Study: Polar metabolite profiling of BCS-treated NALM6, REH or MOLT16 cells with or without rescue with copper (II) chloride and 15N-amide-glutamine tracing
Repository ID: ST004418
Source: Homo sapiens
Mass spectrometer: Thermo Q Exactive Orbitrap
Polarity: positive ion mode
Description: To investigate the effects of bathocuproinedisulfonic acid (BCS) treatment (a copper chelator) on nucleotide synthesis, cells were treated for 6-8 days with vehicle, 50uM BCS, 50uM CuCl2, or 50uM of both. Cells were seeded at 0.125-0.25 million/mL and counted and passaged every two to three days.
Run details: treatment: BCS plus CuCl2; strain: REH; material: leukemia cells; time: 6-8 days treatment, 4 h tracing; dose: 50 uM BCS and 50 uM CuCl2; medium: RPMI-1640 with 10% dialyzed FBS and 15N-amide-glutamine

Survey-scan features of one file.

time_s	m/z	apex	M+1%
113	813.679	9.3e5	-
113	421.316	5.4e5	-
113	475.087	4.9e5	-
113	352.319	4.7e5	-
113	373.174	4.2e5	-
113	406.999	3.5e5	-
113	741.523	3.4e5	-
113	327.251	3.4e5	-
113	425.010	2.6e5	-
113	396.330	2.4e5	-
113	308.278	2.3e5	-
113	811.666	2.2e5	-
113	502.244	1.9e5	-
113	281.174	1.8e5	-
113	362.289	1.8e5	-
113	484.384	1.7e5	-
113	803.667	1.7e5	-
113	717.522	1.6e5	-
113	438.971	1.6e5	-
113	477.084	1.5e5	-
115	470.068	9.2e5	-
115	118.065	8.7e5	-
115	441.126	7.8e5	24
115	329.004	6.3e5	-
115	327.007	6.1e5	-
115	801.615	5.9e5	-
115	719.538	5.3e5	-
115	295.189	5.1e5	-
115	675.537	3.6e5	-
115	255.122	3.1e5	-
115	269.210	3.0e5	-
115	620.433	3.0e5	-
115	293.174	3.0e5	-
115	237.112	3.0e5	-
115	689.554	2.7e5	-
115	369.237	2.7e5	-
115	331.001	2.5e5	-
115	866.654	2.5e5	-
115	271.226	2.3e5	-
115	356.242	2.2e5	-
